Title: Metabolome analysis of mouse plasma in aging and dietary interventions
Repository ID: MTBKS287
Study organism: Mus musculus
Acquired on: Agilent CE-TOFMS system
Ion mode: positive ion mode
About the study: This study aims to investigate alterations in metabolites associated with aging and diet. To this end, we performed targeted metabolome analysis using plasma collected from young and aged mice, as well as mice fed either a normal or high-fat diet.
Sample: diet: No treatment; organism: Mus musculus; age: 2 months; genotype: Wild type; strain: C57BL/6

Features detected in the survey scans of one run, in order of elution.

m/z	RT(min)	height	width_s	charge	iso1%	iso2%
65.944	44.94	9.3e3	5	-	-	-
66.028	44.94	8.6e3	10	-	-	-
66.314	44.94	6.7e3	9	-	-	-
65.695	44.95	1.6e4	7	-	-	-
66.343	44.95	6.1e3	7	-	-	-
51.106	44.97	2.7e3	121	-	-	-
487.358	44.98	3.3e3	294	-	-	-
297.239	44.99	2.6e3	9	-	-	-
167.019	45.00	2.2e4	9	-	-	-
117.009	45.00	2.7e3	3	-	-	-
66.366	45.01	6.0e3	5	-	-	-
83.149	45.01	2.8e3	5	-	-	-
65.635	45.02	1.8e4	6	-	-	-
425.219	45.02	6.5e3	13	-	-	-
66.483	45.04	5.1e3	5	-	-	-
67.228	45.07	2.7e3	5	-	-	-
74.135	45.07	2.5e3	5	-	-	-
385.291	45.07	2.5e3	5	-	-	-
66.983	45.08	3.3e3	3	-	-	-
67.361	45.10	2.5e3	10	-	-	-
167.019	45.14	2.1e4	10	-	-	-
66.024	45.14	8.3e3	8	-	-	-
116.996	45.14	5.6e3	13	-	-	-
87.081	45.14	2.6e3	28	-	-	-
297.238	45.14	2.6e3	9	1	23	-
83.149	45.15	2.8e3	4	-	-	-
67.162	45.16	3.4e3	12	-	-	-
182.033	45.16	2.9e3	29	-	-	-
68.020	45.17	4.0e3	18	-	-	-
162.995	45.17	3.8e3	44	-	-	-
149.007	45.18	2.3e4	3	-	-	-
65.710	45.20	1.5e4	7	-	-	-
425.220	45.20	6.6e3	10	-	-	-
67.138	45.21	4.1e3	5	-	-	-
66.413	45.22	5.7e3	5	-	-	-
162.990	45.24	3.9e3	11	-	-	-
66.860	45.24	3.5e3	6	-	-	-
182.038	45.25	2.7e3	7	-	-	-
167.023	45.26	2.0e4	5	-	-	-
135.002	45.26	5.6e3	29	-	-	-
68.076	45.27	2.4e3	5	-	-	-
66.498	45.29	5.3e3	5	-	-	-
65.930	45.30	9.6e3	6	-	-	-
134.997	45.30	4.2e3	3	-	-	-
68.023	45.34	3.9e3	8	-	-	-
83.149	45.35	2.9e3	8	-	-	-
135.002	45.36	5.7e3	5	-	-	-
107.069	45.39	3.7e3	4	-	-	-
297.239	45.39	2.6e3	7	-	-	-
151.090	45.41	4.1e3	58	-	-	-
197.229	45.41	2.5e3	105	-	-	-
66.988	45.44	3.0e3	6	-	-	-
66.230	45.45	8.8e3	4	-	-	-
117.010	45.45	3.2e3	5	-	-	-
167.019	45.46	2.3e4	11	-	-	-
134.997	45.46	5.4e3	7	-	-	-
162.995	45.46	3.9e3	41	-	-	-
385.291	45.47	2.6e3	26	-	-	-
457.353	45.48	2.9e3	14	-	-	-
64.980	45.48	2.7e3	7	-	-	-
425.219	45.51	7.2e3	223	-	-	-
65.836	45.52	1.1e4	7	-	-	-
135.002	45.54	4.7e3	5	-	-	-
311.260	45.56	4.0e3	5	-	-	-
65.813	45.57	1.2e4	5	-	-	-
116.996	45.58	6.0e3	7	-	-	-
311.254	45.58	4.5e3	59	-	-	-
67.030	45.58	3.1e3	11	-	-	-
93.054	45.60	5.7e3	11	-	-	-
66.512	45.60	5.2e3	7	-	-	-
151.090	45.61	4.0e3	23	-	-	-
68.020	45.64	4.0e3	17	-	-	-
87.082	45.64	2.5e3	22	-	-	-
65.939	45.65	9.4e3	7	-	-	-
66.653	45.65	4.3e3	16	-	-	-
457.336	45.67	2.9e3	9	-	-	-
66.474	45.69	5.2e3	7	-	-	-
66.719	45.69	4.0e3	7	-	-	-
93.057	45.72	5.5e3	3	-	-	-
182.032	45.78	3.2e3	43	-	-	-
66.568	45.79	4.6e3	6	-	-	-
66.860	45.79	3.4e3	5	-	-	-
67.167	45.79	3.4e3	3	-	-	-
83.149	45.79	2.8e3	21	-	-	-
457.346	45.80	2.8e3	4	-	-	-
297.245	45.80	2.4e3	27	-	-	-
425.213	45.85	6.4e3	9	-	-	-
68.998	45.85	5.7e3	77	-	-	-
93.054	45.88	5.4e3	3	-	-	-
66.253	45.89	8.2e3	15	-	-	-
68.018	45.91	4.5e3	5	-	-	-
413.323	45.91	3.5e3	23	-	-	-
66.973	45.91	3.2e3	5	-	-	-
68.075	45.92	2.8e3	3	-	-	-
167.019	45.95	2.3e4	23	-	-	-
162.990	45.95	3.7e3	8	-	-	-
183.211	45.95	2.4e3	33	-	-	-
65.846	45.97	1.1e4	6	-	-	-
66.869	45.97	3.7e3	3	-	-	-
66.822	45.97	3.6e3	4	-	-	-
66.916	45.98	3.3e3	10	-	-	-
66.493	45.99	5.2e3	7	-	-	-
135.002	46.01	6.2e3	7	-	-	-
87.080	46.01	2.5e3	29	-	-	-
116.986	46.02	4.7e3	31	-	-	-
68.022	46.04	4.0e3	9	-	-	-
93.053	46.06	5.4e3	16	-	-	-
93.092	46.07	4.7e3	5	-	-	-
425.212	46.09	6.5e3	4	-	-	-
66.399	46.09	5.6e3	5	-	-	-
66.676	46.09	4.2e3	5	-	-	-
51.106	46.12	2.5e3	6	-	-	-
66.530	46.15	5.0e3	6	-	-	-
67.313	46.15	2.7e3	4	-	-	-
135.002	46.16	5.6e3	8	-	-	-
385.291	46.17	2.6e3	20	-	-	-
251.073	46.19	3.7e3	196	-	-	-
116.996	46.22	5.7e3	20	-	-	-
66.893	46.22	3.3e3	7	-	-	-
297.245	46.24	2.5e3	19	-	-	-
149.007	46.25	2.4e4	6	-	-	-
66.024	46.25	8.5e3	8	-	-	-
182.032	46.27	3.3e3	7	-	-	-
68.076	46.27	2.5e3	9	-	-	-
97.215	46.28	2.6e3	5	-	-	-
183.215	46.28	2.5e3	8	-	-	-
67.351	46.28	2.4e3	5	-	-	-
66.159	46.31	1.3e4	15	-	-	-
135.002	46.31	6.0e3	3	-	-	-
68.018	46.34	3.8e3	13	-	-	-
66.418	46.35	5.9e3	5	-	-	-
67.162	46.38	3.4e3	3	-	-	-
51.106	46.39	2.6e3	38	-	-	-
311.254	46.42	4.6e3	78	-	-	-
93.052	46.44	5.0e3	20	-	-	-
66.253	46.47	7.6e3	5	-	-	-
65.771	46.48	1.3e4	4	-	-	-
66.024	46.49	8.6e3	7	-	-	-
182.032	46.50	2.9e3	22	-	-	-
65.579	46.52	2.2e4	6	-	-	-
65.743	46.52	1.4e4	7	-	-	-
165.058	46.52	3.7e3	265	-	-	-
385.290	46.54	2.5e3	3	-	-	-
66.258	46.55	7.4e3	7	-	-	-
93.091	46.56	4.9e3	73	-	-	-
297.238	46.58	2.6e3	5	-	-	-
425.212	46.60	6.1e3	6	-	-	-
413.323	46.61	3.5e3	27	-	-	-
67.021	46.61	3.1e3	7	-	-	-
66.610	46.62	4.5e3	9	-	-	-
134.997	46.68	6.1e3	5	-	-	-
66.936	46.68	3.3e3	6	-	-	-
162.995	46.69	4.1e3	65	-	-	-
117.010	46.70	3.1e3	11	-	-	-
413.331	46.74	3.0e3	3	-	-	-
116.986	46.75	4.7e3	15	-	-	-
66.024	46.78	8.4e3	3	-	-	-
66.615	46.78	4.4e3	5	-	-	-
83.149	46.80	2.8e3	38	-	-	-
68.022	46.82	3.9e3	25	-	-	-
116.996	46.84	5.3e3	7	-	-	-
297.238	46.84	3.0e3	4	-	-	-
135.002	46.85	5.5e3	13	-	-	-
162.990	46.86	4.1e3	13	-	-	-
182.032	46.86	2.9e3	5	-	-	-
66.549	46.87	4.8e3	3	-	-	-
413.323	46.87	3.5e3	58	-	-	-
97.211	46.88	2.6e3	5	-	-	-
297.245	46.90	2.6e3	26	-	-	-
65.808	46.94	1.2e4	5	-	-	-
67.351	46.94	2.9e3	9	-	-	-
51.105	46.94	2.5e3	7	-	-	-
151.095	46.95	3.2e3	5	-	-	-
66.912	46.96	3.1e3	5	-	-	-
66.955	46.97	3.2e3	7	-	-	-
151.090	47.01	4.0e3	30	-	-	-
93.053	47.02	4.4e3	5	-	-	-
164.984	47.02	2.6e3	21	-	-	-
66.992	47.05	3.1e3	7	-	-	-
65.902	47.06	9.8e3	6	-	-	-
93.050	47.06	4.7e3	3	-	-	-
66.667	47.06	4.5e3	7	-	-	-
66.997	47.07	3.2e3	6	-	-	-
117.010	47.08	2.7e3	3	-	-	-
66.186	47.11	1.2e4	7	-	-	-
182.032	47.11	3.4e3	19	-	-	-
83.149	47.11	2.8e3	3	-	-	-
87.081	47.12	3.0e3	73	-	-	-
67.365	47.12	2.5e3	9	-	-	-
67.190	47.14	3.2e3	7	-	-	-
93.050	47.15	4.5e3	15	-	-	-
151.095	47.15	3.6e3	7	-	-	-
66.371	47.17	5.9e3	3	-	-	-
67.025	47.18	3.2e3	9	-	-	-
97.211	47.19	2.5e3	4	-	-	-
135.002	47.20	6.3e3	31	-	-	-
162.990	47.20	4.2e3	11	-	-	-
74.135	47.21	2.6e3	8	-	-	-
67.285	47.28	2.6e3	5	-	-	-
66.483	47.29	5.4e3	7	-	-	-
116.986	47.29	4.4e3	7	-	-	-
182.038	47.29	2.8e3	10	-	-	-
66.544	47.30	4.8e3	6	-	-	-
66.870	47.30	3.3e3	5	-	-	-
297.239	47.31	2.6e3	16	-	-	-
385.291	47.32	2.7e3	29	-	-	-
66.418	47.34	5.7e3	9	-	-	-
183.211	47.36	2.5e3	37	-	-	-
66.846	47.37	3.6e3	7	-	-	-
67.190	47.40	3.3e3	5	-	-	-
65.747	47.41	1.3e4	5	-	-	-
167.019	47.42	2.4e4	95	-	-	-
134.997	47.42	6.2e3	11	-	-	-
116.996	47.42	5.2e3	4	-	-	-
162.990	47.42	5.0e3	20	-	-	-
182.032	47.45	3.2e3	32	-	-	-
311.261	47.46	3.8e3	5	-	-	-
107.069	47.46	3.6e3	7	-	-	-
68.018	47.47	4.4e3	15	-	-	-
66.898	47.49	3.4e3	9	-	-	-
97.202	47.51	2.5e3	6	-	-	-
93.050	47.55	4.0e3	5	-	-	-
66.936	47.55	3.0e3	7	-	-	-
67.294	47.55	2.6e3	6	-	-	-
149.007	47.56	2.4e4	5	-	-	-
66.028	47.56	8.4e3	9	-	-	-
66.465	47.57	5.3e3	4	-	-	-
311.260	47.59	4.3e3	9	-	-	-
67.002	47.60	3.1e3	4	-	-	-
66.286	47.64	6.9e3	5	-	-	-
66.180	47.65	1.2e4	6	-	-	-
116.986	47.65	9.9e3	10	-	-	-
135.002	47.65	8.8e3	7	-	-	-
162.995	47.65	5.8e3	20	-	-	-
66.672	47.65	4.1e3	7	-	-	-
195.025	47.65	2.5e3	236	-	-	-
66.813	47.66	3.6e3	4	-	-	-
111.995	47.66	2.7e3	11	-	-	-
65.570	47.67	2.1e4	7	-	-	-
66.408	47.68	5.8e3	5	-	-	-
83.149	47.68	2.9e3	11	-	-	-
385.298	47.69	2.5e3	19	-	-	-
93.053	47.70	4.1e3	11	-	-	-
66.437	47.74	5.6e3	5	-	-	-
67.011	47.75	3.1e3	6	-	-	-
67.030	47.75	3.1e3	8	-	-	-
65.771	47.76	1.2e4	4	-	-	-
311.254	47.76	4.4e3	41	-	-	-
167.023	47.77	2.0e4	7	-	-	-
64.018	47.80	4.8e3	234	-	-	-
117.010	47.82	3.0e3	11	-	-	-
149.007	47.84	2.2e4	5	-	-	-
51.106	47.85	2.6e3	65	-	-	-
65.878	47.86	1.0e4	4	-	-	-
93.053	47.86	3.9e3	9	-	-	-
413.323	47.86	3.8e3	415	-	-	-
68.072	47.88	2.6e3	7	-	-	-
135.002	47.89	5.5e3	15	-	-	-
134.997	47.90	5.9e3	7	-	-	-
93.049	47.90	4.1e3	9	-	-	-
313.015	47.90	3.4e3	25	-	-	-
311.254	47.92	4.4e3	6	-	-	-
64.980	47.94	2.7e3	4	-	-	-
93.092	47.95	4.9e3	91	-	-	-
211.024	47.96	1.1e4	23	-	-	-
162.990	47.96	3.8e3	7	-	-	-
68.023	47.97	4.1e3	26	-	-	-
251.018	47.97	2.8e3	22	-	-	-
311.260	47.99	3.5e3	3	-	-	-
251.067	47.99	3.1e3	11	-	-	-
66.159	48.00	1.3e4	11	-	-	-
117.009	48.00	3.2e3	12	-	-	-
331.024	48.01	3.5e3	6	-	-	-
66.907	48.01	3.4e3	7	-	-	-
66.028	48.02	8.4e3	7	-	-	-
66.860	48.02	3.5e3	7	-	-	-
67.417	48.02	2.4e3	5	-	-	-
233.006	48.04	4.0e3	23	-	-	-
97.171	48.05	8.3e3	219	-	-	-
83.149	48.05	3.0e3	15	-	-	-
66.940	48.06	3.2e3	5	-	-	-
97.216	48.06	2.5e3	8	-	-	-
66.389	48.07	6.4e3	7	-	-	-
93.053	48.07	4.1e3	52	-	-	-
66.024	48.10	8.5e3	7	-	-	-
93.050	48.11	3.6e3	7	-	-	-
107.072	48.11	3.4e3	10	-	-	-
66.361	48.14	6.1e3	6	-	-	-
66.823	48.14	3.6e3	6	-	-	-
64.980	48.14	2.6e3	9	-	-	-
385.291	48.15	2.8e3	29	-	-	-
331.030	48.15	2.6e3	6	-	-	-
66.183	48.17	1.2e4	5	-	-	-
134.997	48.17	6.1e3	9	-	-	-
66.738	48.17	3.7e3	6	-	-	-
66.874	48.17	3.4e3	4	-	-	-
67.304	48.19	2.5e3	6	-	-	-
311.260	48.20	3.9e3	11	-	-	-
65.967	48.21	9.2e3	4	-	-	-
66.160	48.22	1.2e4	11	-	-	-
66.841	48.22	3.4e3	5	-	-	-
87.080	48.24	2.6e3	29	-	-	-
162.990	48.26	4.3e3	17	-	-	-
117.010	48.26	3.2e3	7	-	-	-
65.677	48.29	1.6e4	7	-	-	-
211.030	48.30	2.6e3	5	-	-	-
116.997	48.31	5.5e3	5	-	-	-
385.291	48.32	2.6e3	22	-	-	-
65.986	48.34	8.8e3	5	-	-	-
66.465	48.35	5.3e3	4	-	-	-
68.023	48.37	4.1e3	15	-	-	-
74.135	48.37	2.9e3	7	-	-	-
83.149	48.37	2.8e3	7	-	-	-
66.230	48.39	8.3e3	7	-	-	-
66.813	48.45	3.5e3	5	-	-	-
66.907	48.45	3.3e3	7	-	-	-
311.254	48.47	4.6e3	102	-	-	-
182.032	48.48	3.4e3	37	-	-	-
68.019	48.50	4.1e3	5	-	-	-
67.025	48.50	3.2e3	7	-	-	-
66.267	48.51	7.0e3	5	-	-	-
162.995	48.51	4.2e3	18	-	-	-
93.049	48.52	4.0e3	4	-	-	-
66.160	48.54	1.3e4	19	-	-	-
135.002	48.57	5.8e3	25	-	-	-
162.990	48.57	4.5e3	6	-	-	-
97.171	48.57	4.1e3	4	-	-	-
66.719	48.57	3.9e3	6	-	-	-
64.984	48.57	2.6e3	5	-	-	-
68.079	48.57	2.6e3	7	-	-	-
167.019	48.58	2.4e4	109	-	-	-
66.282	48.58	6.9e3	6	-	-	-
487.358	48.59	3.1e3	67	-	-	-
182.033	48.60	3.1e3	15	-	-	-
74.135	48.64	2.6e3	7	-	-	-
68.014	48.65	3.6e3	5	-	-	-
116.986	48.66	4.3e3	4	-	-	-
66.662	48.66	4.3e3	4	-	-	-
162.995	48.68	3.7e3	6	-	-	-
67.002	48.69	3.1e3	4	-	-	-
66.982	48.69	3.0e3	5	-	-	-
297.245	48.69	2.5e3	14	-	-	-
83.149	48.70	2.8e3	15	-	-	-
67.238	48.77	3.0e3	9	-	-	-
162.995	48.80	3.8e3	5	-	-	-
297.239	48.80	2.6e3	7	-	-	-
66.159	48.81	1.3e4	13	-	-	-
66.253	48.82	7.7e3	7	-	-	-
135.002	48.82	5.7e3	33	-	-	-
116.996	48.82	5.5e3	5	-	-	-
66.455	48.82	5.4e3	5	-	-	-
93.050	48.82	3.7e3	16	-	-	-
67.275	48.84	2.7e3	3	-	-	-
97.216	48.87	2.4e3	5	-	-	-
66.230	48.88	8.0e3	7	-	-	-
68.021	48.88	4.1e3	4	-	-	-
66.973	48.92	3.1e3	4	-	-	-
64.018	48.94	4.6e3	64	-	-	-
66.681	48.96	4.1e3	5	-	-	-
67.162	48.97	3.6e3	11	-	-	-
87.077	48.97	2.5e3	7	-	-	-
297.239	48.99	3.1e3	7	-	-	-
66.389	49.00	5.9e3	6	-	-	-
83.149	49.00	2.7e3	9	-	-	-
67.294	49.00	2.6e3	7	-	-	-
66.512	49.01	5.0e3	9	-	-	-
74.135	49.01	2.6e3	6	-	-	-
66.662	49.04	4.1e3	5	-	-	-
297.245	49.04	2.6e3	15	-	-	-
66.879	49.05	3.2e3	8	-	-	-
65.911	49.06	9.6e3	7	-	-	-
182.037	49.06	2.8e3	11	-	-	-
117.010	49.07	2.8e3	6	-	-	-
66.657	49.09	4.2e3	6	-	-	-
97.171	49.10	5.5e3	79	-	-	-
151.090	49.12	4.0e3	27	-	-	-
66.160	49.14	1.3e4	4	-	-	-
66.230	49.14	8.0e3	8	-	-	-
66.446	49.14	5.6e3	7	-	-	-
116.996	49.14	4.6e3	5	-	-	-
67.162	49.14	3.9e3	6	-	-	-
65.986	49.17	8.7e3	5	-	-	-
175.024	49.17	2.6e3	11	-	-	-
215.019	49.18	4.3e3	25	-	-	-
67.219	49.19	2.9e3	6	-	-	-
68.023	49.20	4.1e3	15	-	-	-
69.000	49.21	5.2e3	14	-	-	-
66.653	49.21	4.1e3	4	-	-	-
65.874	49.24	1.0e4	5	-	-	-
67.025	49.24	3.1e3	9	-	-	-
83.149	49.24	2.8e3	13	-	-	-
457.352	49.25	3.2e3	251	-	-	-
67.313	49.25	2.5e3	5	-	-	-
116.986	49.26	4.4e3	10	-	-	-
117.010	49.26	2.7e3	10	-	-	-
93.053	49.27	3.6e3	4	-	-	-
182.038	49.27	3.2e3	10	-	-	-
107.072	49.29	4.2e3	152	-	-	-
64.975	49.29	2.5e3	7	-	-	-
66.813	49.32	3.5e3	5	-	-	-
